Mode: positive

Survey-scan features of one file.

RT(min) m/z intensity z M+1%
5.20 503.199 4.4e1 - -
5.23 112.019 2.6e1 - -
5.23 115.969 2.1e1 - -
5.23 452.007 2.5e1 - -
5.24 105.036 2.6e1 - -
5.24 817.215 2.0e1 - -
5.26 891.190 4.5e1 - -
5.26 158.008 2.4e1 - -
5.27 875.208 2.0e1 - -
5.28 452.018 1.8e1 - -
5.29 766.292 3.3e1 1 33
5.29 633.089 2.5e1 1 40
5.29 772.216 1.9e1 - -
5.30 757.209 6.3e1 - -
5.30 592.061 6.0e1 - -
5.30 590.084 2.4e1 - -
5.30 636.046 1.5e1 - -
5.31 955.260 5.7e1 - -
5.31 525.132 3.4e1 - -
5.31 1009.229 2.5e1 - -
5.32 301.081 1.4e1 - -
5.33 469.054 3.1e1 - -
5.34 351.074 5.7e1 - -
5.34 416.268 2.3e1 - -
5.34 948.815 1.7e1 - -
5.34 307.092 1.4e1 - -
5.35 801.228 3.5e1 - -
5.35 402.251 2.1e1 - -
5.35 948.130 1.5e1 - -
5.36 195.143 5.0e1 - -
5.36 465.230 3.2e1 - -
5.37 1044.197 1.6e1 - -
5.38 186.962 3.6e1 - -
5.38 111.986 1.6e1 - -
5.39 159.970 1.5e1 - -
5.39 521.239 1.6e1 - -
5.40 479.118 2.2e1 - -
5.40 523.155 1.6e1 - -
5.41 158.005 2.2e1 - -
5.42 867.272 1.7e1 - -
5.42 115.966 1.6e1 - -
5.45 130.013 1.4e1 - -
5.45 771.233 2.5e1 1 64
5.46 491.119 5.4e1 - -
5.46 209.090 1.5e1 - -
5.48 186.961 4.6e1 - -
5.48 141.964 3.9e1 - -
5.49 741.216 3.2e1 - -
5.49 509.150 3.0e1 - -
5.50 111.985 2.1e1 - -
5.50 169.980 1.9e1 - -
5.50 169.987 1.7e1 - -
5.51 479.119 1.5e1 - -
5.51 588.081 1.3e1 - -
5.52 963.292 3.8e1 - -
5.53 491.121 5.2e1 - -
5.53 771.217 4.2e1 - -
5.53 756.273 3.6e1 - -
5.53 775.196 2.9e1 - -
5.53 518.143 1.3e1 - -
5.54 714.213 5.0e1 - -
5.54 641.194 2.4e1 - -
5.54 653.203 1.9e1 - -
5.56 511.191 2.2e1 - -
5.56 156.973 1.6e1 - -
5.57 557.172 6.1e1 - -
5.58 595.294 1.5e1 - -
5.61 115.967 1.8e1 - -
5.61 171.995 1.5e1 - -
5.61 130.970 5.7e1 - -
5.62 110.020 2.1e1 - -
5.62 155.000 1.3e1 - -
5.63 741.221 1.3e1 - -
5.64 720.236 6.4e1 - -
5.64 112.017 2.5e1 - -
5.67 771.250 3.6e1 - -
5.67 419.156 3.5e1 - -
5.67 798.323 1.6e1 - -
5.67 804.244 5.1e1 - -
5.68 158.005 2.1e1 - -
5.69 859.199 1.6e1 - -
5.71 741.202 3.2e1 - -
5.72 768.321 4.3e1 - -
5.72 209.084 1.5e1 - -
5.73 757.213 1.6e1 - -
5.74 772.239 5.7e1 - -
5.74 285.181 5.6e1 - -
5.74 154.996 1.9e1 - -
5.75 680.209 3.6e1 - -
5.75 916.459 1.4e1 - -
5.76 186.961 4.3e1 - -
5.76 492.134 1.5e1 - -
5.77 330.079 3.9e1 - -
5.77 430.008 1.9e1 - -
5.77 114.971 1.6e1 - -
5.77 169.980 1.5e1 - -
5.77 102.013 1.4e1 - -
5.78 413.041 5.2e1 - -
5.78 141.966 3.1e1 - -
5.80 493.146 3.3e1 - -
